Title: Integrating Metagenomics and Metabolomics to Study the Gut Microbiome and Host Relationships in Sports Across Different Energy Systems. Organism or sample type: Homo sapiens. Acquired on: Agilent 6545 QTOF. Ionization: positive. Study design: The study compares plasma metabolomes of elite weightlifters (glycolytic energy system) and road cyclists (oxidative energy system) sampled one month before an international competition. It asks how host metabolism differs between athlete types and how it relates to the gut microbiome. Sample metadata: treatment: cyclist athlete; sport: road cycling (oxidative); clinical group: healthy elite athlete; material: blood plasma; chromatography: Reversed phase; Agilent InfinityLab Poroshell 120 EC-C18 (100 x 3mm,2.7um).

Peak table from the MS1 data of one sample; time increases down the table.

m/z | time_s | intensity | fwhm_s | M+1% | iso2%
1087.195 | 604 | 1.4e3 | 8 | - | -
222.113 | 604 | 1.2e3 | 25 | - | -
362.246 | 605 | 3.9e3 | 5 | - | -
402.238 | 605 | 1.2e3 | 4 | - | -
344.280 | 606 | 4.9e3 | 4 | - | -
282.279 | 606 | 1.5e3 | 7 | - | -
76.944 | 608 | 1.2e3 | 19 | - | -
106.943 | 609 | 1.5e3 | 37 | - | -
1087.381 | 609 | 1.2e3 | 10 | - | -
518.325 | 610 | 7.7e3 | 5 | 51 | -
67.999 | 610 | 1.3e3 | 10 | - | -
299.139 | 611 | 6.9e3 | 5 | - | -
370.296 | 611 | 6.4e3 | 5 | - | -
585.271 | 611 | 5.2e3 | 5 | 45 | -
584.264 | 611 | 4.2e3 | 5 | - | -
396.311 | 612 | 4.9e3 | 4 | - | -
119.086 | 613 | 4.8e3 | 5 | 15 | -
415.212 | 613 | 4.5e3 | 5 | - | -
437.194 | 613 | 4.0e3 | 4 | - | -
510.277 | 613 | 3.3e3 | 4 | - | -
606.259 | 613 | 3.1e3 | 4 | - | -
101.060 | 613 | 3.0e3 | 4 | - | -
567.226 | 613 | 2.7e3 | 4 | - | -
557.197 | 613 | 2.5e3 | 4 | - | -
450.298 | 613 | 1.8e3 | 4 | - | -
111.044 | 613 | 1.8e3 | 4 | - | -
235.206 | 613 | 1.5e3 | 22 | - | -
578.265 | 613 | 1.3e3 | 4 | - | -
429.299 | 614 | 2.1e3 | 4 | - | -
228.270 | 614 | 1.5e3 | 12 | - | -
317.359 | 615 | 6.9e3 | 4 | - | -
106.086 | 615 | 6.1e3 | 5 | - | -
1087.436 | 615 | 1.3e3 | 7 | - | -
75.974 | 616 | 1.5e3 | 11 | - | -
360.347 | 616 | 1.4e3 | 4 | - | -
272.295 | 617 | 3.7e3 | 4 | - | -
520.337 | 618 | 1.6e3 | 6 | - | -
273.298 | 618 | 1.4e3 | 4 | - | -
84.938 | 618 | 1.2e3 | 6 | - | -
512.336 | 619 | 5.7e3 | 4 | 36 | -
